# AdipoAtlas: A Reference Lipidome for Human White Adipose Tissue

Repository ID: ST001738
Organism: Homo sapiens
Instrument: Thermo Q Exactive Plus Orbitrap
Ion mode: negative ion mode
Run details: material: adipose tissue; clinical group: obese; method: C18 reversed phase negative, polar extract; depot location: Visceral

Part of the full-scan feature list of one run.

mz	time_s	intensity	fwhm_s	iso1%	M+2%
526.867	1352	7.8e4	123	-	-
205.014	1352	4.5e4	81	-	-
854.830	1355	6.0e4	80	-	-
708.826	1355	6.0e4	116	-	-
115.921	1356	5.2e5	17	-	-
216.937	1356	5.7e4	5	-	-
160.935	1356	5.5e4	86	-	-
375.910	1356	4.0e4	47	-	-
786.843	1357	9.1e4	110	-	-
636.828	1357	6.1e4	69	-	-
572.852	1357	1.2e5	119	-	-
640.839	1357	8.0e4	105	-	-
298.887	1357	7.3e4	147	-	-
718.856	1358	1.5e5	114	-	-
116.921	1361	8.0e4	121	-	-
605.888	1361	6.0e4	92	-	-
776.814	1361	4.9e4	58	-	-
662.842	1361	4.5e4	109	-	-
1012.803	1362	1.0e5	7	57	38
1002.775	1362	4.1e4	6	-	-
583.884	1363	4.9e4	108	-	-
364.878	1365	7.9e4	145	-	-
181.976	1366	4.5e4	29	-	-
740.847	1367	6.3e4	94	-	-
432.865	1369	7.5e4	128	-	-
100.933	1370	3.8e5	123	-	-
157.872	1372	4.7e4	62	-	-
556.874	1373	3.8e4	52	-	-
159.976	1374	9.7e4	119	-	-
536.884	1375	1.7e5	146	-	-
537.900	1375	7.5e4	103	-	-
458.868	1376	5.3e4	103	-	-
204.940	1376	3.9e4	27	-	-
146.966	1376	1.1e5	60	-	-
568.840	1376	7.6e4	68	-	-
594.843	1376	5.8e4	85	-	-
434.862	1376	4.9e4	93	-	-
216.937	1377	6.2e4	21	-	-
158.975	1378	7.6e5	26	-	-
401.925	1378	9.9e4	146	-	-
500.853	1378	8.5e4	107	-	-
510.881	1378	4.4e5	136	10	-
646.856	1378	2.1e5	88	-	-
566.903	1378	1.3e5	118	-	-
672.859	1378	9.0e4	105	-	-
648.853	1378	6.8e4	81	-	-
702.878	1378	5.1e4	78	-	-
1027.822	1378	5.0e4	7	-	-
442.894	1379	4.6e5	146	-	-
469.913	1379	8.8e4	116	-	-
134.865	1379	1.2e6	6	-	-
850.819	1379	5.3e4	79	-	-
1026.819	1380	6.1e4	9	-	-
808.834	1380	3.8e4	50	-	-
216.937	1381	5.7e4	2	-	-
366.875	1383	5.1e4	128	-	-
134.865	1384	1.1e6	29	-	-
158.978	1387	1.2e6	12	-	-
181.976	1387	4.3e4	5	-	-
657.889	1388	6.0e4	89	-	-
323.909	1389	4.1e4	117	-	-
156.981	1390	4.7e4	105	-	-
135.011	1390	8.0e4	79	-	-
158.978	1391	1.2e6	12	-	-
265.148	1391	3.9e4	25	-	-
848.771	1393	5.0e4	9	54	-
181.976	1394	4.0e4	7	-	-
137.035	1395	8.0e4	470	-	-
101.934	1395	5.9e4	111	-	-
638.824	1396	4.2e4	22	-	-
716.840	1397	4.2e4	75	-	-
134.047	1398	5.7e4	350	-	-
928.835	1400	4.6e4	75	-	-
579.872	1401	4.7e4	88	-	-
216.937	1402	5.4e4	24	-	-
714.844	1402	1.3e5	92	-	-
512.878	1403	1.4e5	101	-	-
604.872	1403	1.4e5	108	-	-
590.902	1403	4.7e4	72	-	-
488.887	1403	4.0e4	112	-	-
578.869	1403	3.3e5	106	-	-
420.900	1403	4.6e4	116	-	-
1309.917	1403	4.2e4	17	-	-
181.976	1403	4.1e4	6	-	-
662.830	1404	4.0e4	87	-	-
226.963	1404	5.2e4	95	-	-
580.866	1405	1.1e5	101	-	-
137.024	1405	9.9e4	352	-	-
860.847	1405	8.4e4	86	-	-
704.815	1406	4.4e4	67	-	-
158.978	1407	1.1e6	7	-	-
782.831	1407	8.7e4	88	-	-
112.983	1407	5.6e4	20	-	-
570.837	1407	5.1e4	93	-	-
502.850	1408	5.5e4	103	-	-
181.976	1408	3.9e4	7	-	-
589.901	1408	1.0e5	109	-	-
165.979	1410	2.4e5	257	11	-
205.014	1416	6.8e4	50	-	-
205.014	1417	6.9e4	3	-	-
